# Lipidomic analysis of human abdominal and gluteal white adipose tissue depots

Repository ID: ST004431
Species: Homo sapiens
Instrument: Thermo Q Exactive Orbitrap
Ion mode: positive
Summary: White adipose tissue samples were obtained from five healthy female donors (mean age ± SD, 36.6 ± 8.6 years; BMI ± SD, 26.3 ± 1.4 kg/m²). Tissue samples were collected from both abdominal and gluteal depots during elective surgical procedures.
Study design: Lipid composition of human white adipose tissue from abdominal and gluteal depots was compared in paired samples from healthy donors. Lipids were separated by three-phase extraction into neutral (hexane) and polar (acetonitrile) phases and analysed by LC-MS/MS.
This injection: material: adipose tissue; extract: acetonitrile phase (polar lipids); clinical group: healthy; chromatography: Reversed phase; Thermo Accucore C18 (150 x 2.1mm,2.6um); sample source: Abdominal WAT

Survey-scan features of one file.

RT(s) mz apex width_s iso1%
233 482.362 8.1e5 13 28
236 438.299 1.1e6 11 -
236 466.427 6.9e5 8 -
238 404.302 1.6e7 11 23
238 409.257 7.6e6 11 23
238 432.333 6.0e6 11 26
238 271.191 3.3e6 11 16
238 425.231 2.9e6 8 -
238 496.422 2.4e6 16 28
244 452.396 4.0e6 19 26
246 515.291 3.7e6 11 26
246 263.009 7.2e5 8 -
246 314.342 6.5e5 11 -
249 383.205 5.3e6 131 20
252 300.291 2.8e6 11 20
252 408.370 1.2e6 21 23
254 430.391 1.5e6 13 26
259 554.178 4.7e6 8 47
259 371.102 1.6e6 8 31
259 582.209 7.5e5 8 -
265 515.292 4.6e6 11 24
265 532.318 1.0e6 11 -
273 728.486 8.8e5 8 -
273 733.442 8.6e5 8 -
276 524.373 5.8e6 14 31
281 692.311 3.0e6 8 33
281 697.266 1.0e6 8 -
281 720.342 8.4e5 8 -
284 482.326 7.9e5 8 -
289 499.485 7.3e5 13 36
292 449.304 1.0e6 11 38
292 738.390 8.7e5 8 -
292 717.460 8.5e5 8 -
297 362.299 1.5e6 13 48
297 902.397 9.0e5 8 -
300 723.590 7.2e5 13 43
302 340.285 3.2e6 11 41
302 679.564 9.0e5 8 47
310 725.523 7.5e5 51 72
313 692.311 2.0e6 11 35
313 703.510 8.5e5 53 89
313 697.266 8.2e5 11 -
316 468.443 1.4e6 11 33
316 681.496 1.2e6 48 82
316 466.331 7.3e5 11 -
318 659.483 1.5e6 42 67
321 628.197 8.0e6 11 58
324 615.457 1.9e6 45 64
324 637.470 1.7e6 50 77
326 918.622 4.4e6 8 57
326 923.578 3.8e6 8 60
326 939.552 1.8e6 8 61
326 284.295 1.4e6 21 18
326 946.654 1.1e6 8 -
329 593.444 2.0e6 45 68
332 463.319 2.1e6 11 33
332 571.431 2.0e6 50 63
332 328.322 1.6e6 11 -
332 423.327 9.2e5 11 -
334 429.241 3.9e6 56 26
334 549.418 1.9e6 48 60
337 413.267 1.8e7 66 26
337 436.343 1.2e7 64 28
337 540.428 2.3e6 11 36
337 422.328 6.7e5 56 -
340 391.285 2.5e7 24 26
340 527.404 1.5e6 53 56
340 279.160 1.2e6 58 17
342 361.223 4.7e6 339 -
342 746.461 2.9e6 13 44
342 476.330 1.2e6 54 30
342 459.303 8.5e5 54 33
345 751.416 1.5e6 27 41
345 505.391 1.2e6 50 44
345 510.453 1.1e6 11 36
348 371.316 1.1e7 11 24
348 393.299 7.4e6 13 23
348 416.374 5.1e6 11 27
348 388.343 1.5e6 11 25
348 409.273 6.8e5 13 23
350 504.362 1.0e6 59 -
350 483.378 7.9e5 48 60
353 451.319 3.8e7 11 25
353 473.301 1.8e7 11 26
353 496.377 1.4e7 11 27
353 489.275 1.7e6 11 -
353 482.362 1.1e6 11 -
353 499.297 9.2e5 11 -
353 522.374 9.1e5 11 -
366 934.643 2.2e6 8 60
366 955.572 1.1e6 8 -
366 939.598 7.5e5 8 -
372 368.426 3.8e6 48 26
374 702.215 9.1e6 11 66
380 354.301 1.4e6 11 52
383 441.299 2.1e6 56 29
383 464.375 1.0e6 62 30
388 565.406 9.6e5 11 44
391 713.463 2.1e6 19 -
391 419.317 1.9e6 51 28
391 718.418 1.5e6 24 -
391 734.392 8.6e5 21 55
391 712.454 6.5e5 13 -
393 259.170 1.5e6 13 19
396 503.330 1.7e6 11 31
396 548.388 8.1e5 11 -
409 312.327 8.6e5 62 23
414 455.315 7.6e5 40 29
414 433.333 7.0e5 45 29
417 338.343 4.0e6 11 22
420 493.352 2.5e6 32 31
420 509.326 6.5e5 37 30
422 488.396 3.5e6 32 30
422 516.428 2.2e6 37 32
428 612.165 8.6e5 18 53
430 776.235 1.0e7 11 73
430 552.199 2.6e6 18 49
433 568.459 1.3e6 11 34
433 253.181 9.5e5 13 -
441 492.406 2.0e6 42 34
446 469.330 4.8e6 40 31
446 447.348 3.4e6 45 30
446 485.304 1.1e6 27 31
457 469.366 4.2e6 11 36
457 429.374 2.9e6 13 37
457 448.392 9.7e5 13 28
460 449.362 8.8e5 11 28
486 540.428 7.2e5 24 36
489 902.577 3.2e6 13 52
489 907.533 7.0e5 13 53
491 850.253 9.0e6 11 79
491 516.428 7.1e6 19 32
491 521.383 6.4e6 19 31
491 544.459 3.2e6 16 35
491 876.561 2.7e6 11 47
491 537.357 2.1e6 19 33
494 686.184 1.2e6 13 59
497 429.374 3.3e6 16 30
499 626.217 3.3e6 13 56
505 675.545 1.4e7 13 41
505 830.571 1.0e6 16 56
505 697.527 8.7e5 13 40
505 678.508 6.8e5 16 42
507 704.524 1.4e6 21 44
507 754.540 9.9e5 13 48
510 553.391 2.0e6 19 34
510 531.409 1.6e6 19 30
513 701.561 2.6e7 16 44
513 760.514 2.4e6 11 46
513 723.542 1.9e6 16 45
515 955.759 2.7e6 13 63
515 950.804 1.9e6 11 62
515 933.777 9.4e5 11 59
521 730.540 5.3e6 19 44
523 806.571 3.9e6 24 53
529 786.530 7.0e5 27 46
531 759.590 1.7e6 13 41
531 570.549 7.4e5 13 38
539 782.571 8.3e6 21 48
539 780.556 7.2e6 16 50
547 689.561 9.7e6 13 42
547 718.540 9.5e5 21 44
547 768.555 8.9e5 13 42
550 756.555 8.2e6 27 45
553 924.272 7.3e6 11 87
555 836.545 2.3e6 13 54
563 904.592 2.8e7 11 52
563 909.547 6.5e6 11 52
563 744.555 6.3e6 13 47
563 627.536 6.0e6 11 45
563 887.566 5.3e6 11 53
563 931.529 2.4e6 11 51
563 832.586 2.3e6 13 52
563 770.571 1.2e6 16 52
563 778.537 1.1e6 13 46
563 766.536 8.9e5 11 -
563 760.202 7.3e5 16 68
563 999.517 7.0e5 11 49
566 544.458 1.2e7 16 35
566 806.571 1.0e7 13 52
566 549.414 8.8e6 13 34
566 572.490 4.8e6 13 38
566 828.553 1.2e6 11 46
566 355.285 8.3e5 16 21
569 565.388 2.6e6 16 36
569 790.576 2.4e6 22 49
569 569.382 1.4e6 11 38
569 547.401 1.2e6 11 33
572 762.529 4.3e6 11 44
572 700.236 3.4e6 11 61
572 786.543 8.9e5 22 47
572 784.512 7.5e5 16 46
574 764.561 1.2e7 16 51
574 812.545 5.2e6 14 50
574 834.527 9.7e5 14 52
577 536.167 9.5e6 14 49
577 838.561 9.6e5 14 49
583 793.593 1.1e6 16 -
583 752.559 9.6e5 13 -
585 808.585 3.1e7 16 51
585 706.539 2.5e7 16 43
585 740.559 6.9e6 19 47
585 830.567 4.9e6 16 51
585 728.520 3.9e6 16 41
585 764.524 1.2e6 11 47
585 832.509 1.1e6 16 59
588 703.576 2.4e8 13 44
588 782.570 1.4e8 13 49
588 732.554 8.6e7 16 45
588 725.558 4.8e7 13 44
588 788.544 2.3e7 13 48
588 804.552 2.2e7 13 51
588 738.647 1.8e7 13 46
588 810.527 3.9e6 16 46
588 793.550 3.1e6 24 42
588 741.531 2.2e6 13 40
588 767.578 2.0e6 16 -
588 765.055 1.9e6 13 50
588 820.525 1.8e6 13 44
588 726.059 1.6e6 13 -
588 740.046 1.3e6 13 36
588 729.570 1.1e6 19 38
588 770.511 1.1e6 13 35
588 737.641 7.7e5 13 -
588 805.054 7.1e5 11 -
588 783.514 6.8e5 13 -
590 754.536 1.4e7 16 42
590 722.513 5.6e6 13 45
590 760.629 3.6e6 13 43
590 872.539 1.9e6 16 45
590 748.528 1.9e6 13 46
590 744.495 8.4e5 13 43
590 861.532 6.8e5 16 29
593 834.601 1.3e6 19 60
596 558.487 1.7e6 11 35
596 751.573 8.3e5 16 52
599 729.592 4.8e6 16 44
599 874.555 2.1e6 16 46
599 536.504 1.8e6 11 38
599 816.592 1.7e6 16 60
599 728.563 1.2e6 27 -
599 754.572 7.4e5 19 63
599 518.493 7.2e5 13 36
601 784.584 1.4e8 16 47
601 806.567 1.8e7 16 46
601 790.574 1.2e7 16 48
601 794.060 2.6e6 14 49
601 758.628 1.6e6 16 33
601 812.556 1.5e6 14 72
601 753.055 1.3e6 16 84
601 758.663 1.3e6 16 43
601 822.542 1.1e6 8 36
604 758.571 5.7e8 16 46
604 780.551 8.3e7 16 45
604 848.539 9.3e6 16 48
604 781.053 6.8e6 11 20
604 796.524 5.0e6 14 50
604 814.559 3.6e6 13 -
604 766.537 2.8e6 11 60
604 769.560 2.5e6 14 83
604 865.529 2.0e6 16 53
604 838.509 1.1e6 16 55
604 916.527 9.9e5 19 65
607 740.524 7.6e6 11 50
607 762.505 1.0e6 11 -
607 698.512 7.6e5 13 -
607 690.508 6.7e5 13 -
609 998.290 6.6e6 13 99
609 717.591 1.3e6 16 45
612 818.605 1.3e6 35 -
617 742.540 3.1e6 24 -
620 748.529 8.3e6 14 46
620 716.524 7.7e6 14 41
620 810.600 4.7e6 24 48
620 774.544 1.8e6 14 44
620 770.510 1.1e6 14 52
620 738.506 9.3e5 14 48
623 792.590 3.0e7 19 51
623 814.572 4.7e6 16 51
623 843.583 2.1e6 16 52
623 819.608 8.0e5 35 -
623 753.686 7.2e5 19 52
626 766.575 1.6e8 16 49
626 753.615 1.4e8 16 45
626 788.556 2.6e7 16 49
626 775.595 1.9e7 16 45
626 752.609 8.7e6 16 -
626 705.591 7.8e6 19 47
626 774.590 1.8e6 19 -
626 856.544 1.7e6 16 39
626 804.528 1.4e6 11 45
626 727.573 1.3e6 16 45
626 782.077 8.7e5 11 65
628 746.571 8.2e6 19 45
628 690.544 5.9e6 19 43
628 429.373 1.7e6 13 32
628 840.575 1.1e6 16 51
628 712.526 9.0e5 19 39
631 716.560 1.4e7 19 42
631 720.555 5.9e6 16 50
631 796.584 2.2e6 13 61
631 738.542 2.1e6 19 38
631 490.426 1.7e6 19 38
631 743.543 1.6e6 24 -
634 717.592 3.2e6 16 42
636 794.605 2.5e7 16 50
636 816.587 3.6e6 16 46
636 780.632 7.3e5 16 47
639 774.253 2.8e6 11 67
639 820.622 8.6e5 19 49
639 834.220 7.6e5 16 84
642 768.590 5.1e7 19 46
642 832.544 1.7e6 16 48
642 742.645 1.3e6 16 46
642 794.510 9.5e5 16 46
642 742.520 9.1e5 16 -
642 711.568 8.1e5 13 43
644 742.576 1.9e8 16 47
644 764.556 3.0e7 16 46
644 750.544 2.2e7 13 49
644 772.527 2.4e6 16 52
644 572.489 2.3e6 13 41
644 780.528 1.6e6 11 -
644 577.444 1.4e6 21 37
644 692.559 1.3e6 16 36
644 776.559 1.0e6 16 72
647 663.455 1.7e8 11 46
647 680.481 1.1e8 11 47
647 724.529 7.7e7 13 45
647 708.513 5.0e7 13 48
647 685.436 3.9e7 13 46
647 790.562 2.9e7 13 45
647 701.410 1.1e7 13 44
647 772.584 9.1e6 16 47
647 746.510 8.5e6 13 47
647 694.497 5.0e6 13 47
647 723.511 4.6e6 11 -
647 812.542 4.2e6 13 43
647 718.574 3.3e6 24 44
647 780.590 3.3e6 16 48
647 768.494 2.4e6 13 52
647 726.464 2.0e6 13 39
647 834.523 1.1e6 16 61
647 736.545 1.1e6 11 57
647 794.568 9.9e5 13 -
647 722.528 8.2e5 13 -
647 607.392 7.0e5 13 -
647 721.508 6.5e5 13 -
650 610.185 6.7e7 13 57
650 834.601 3.4e6 16 58
650 674.513 1.4e6 13 40
655 770.605 2.1e7 21 47
658 587.466 7.0e5 13 38
660 744.590 3.8e7 19 45
660 727.548 3.0e6 16 25
660 748.525 1.0e6 16 43
663 700.529 2.7e7 13 43
663 722.511 4.2e6 11 -
663 744.497 1.5e6 11 42
666 756.591 3.9e6 16 50
666 876.570 2.0e6 13 49
666 778.571 7.7e5 16 -
668 1072.309 5.5e6 11 100
668 738.545 2.9e6 16 46
668 792.554 2.0e6 11 61
668 867.546 1.9e6 16 41
668 795.573 1.8e6 13 107
668 760.644 1.2e6 21 -
671 760.587 4.2e8 16 46
671 782.567 6.3e7 16 47
671 850.555 8.1e6 16 48
671 783.069 4.7e6 13 17
671 798.541 3.8e6 16 47
671 771.575 1.8e6 11 109
671 704.557 1.3e6 13 43
671 918.542 1.1e6 19 49
671 730.575 1.1e6 19 43
671 840.526 9.3e5 19 69
671 797.624 7.5e5 21 -
674 810.601 5.8e7 16 51
674 832.583 8.3e6 16 49
674 807.575 1.4e6 16 99
674 770.061 1.1e6 13 26
674 900.572 1.0e6 16 55
676 734.571 6.3e7 19 44
676 537.396 8.4e6 13 30
676 756.553 8.3e6 19 44
676 532.441 6.2e6 13 30
676 515.414 2.0e6 13 -
676 836.616 1.8e6 29 54
676 560.472 1.6e6 13 39
676 553.370 1.4e6 13 39
676 824.538 1.1e6 13 48
676 772.524 1.0e6 16 49
682 731.608 1.2e7 19 42
682 538.520 2.5e6 13 39
682 560.502 2.3e6 11 40
682 520.510 9.1e5 11 34
684 744.555 4.7e6 13 46
684 753.589 1.2e6 16 44
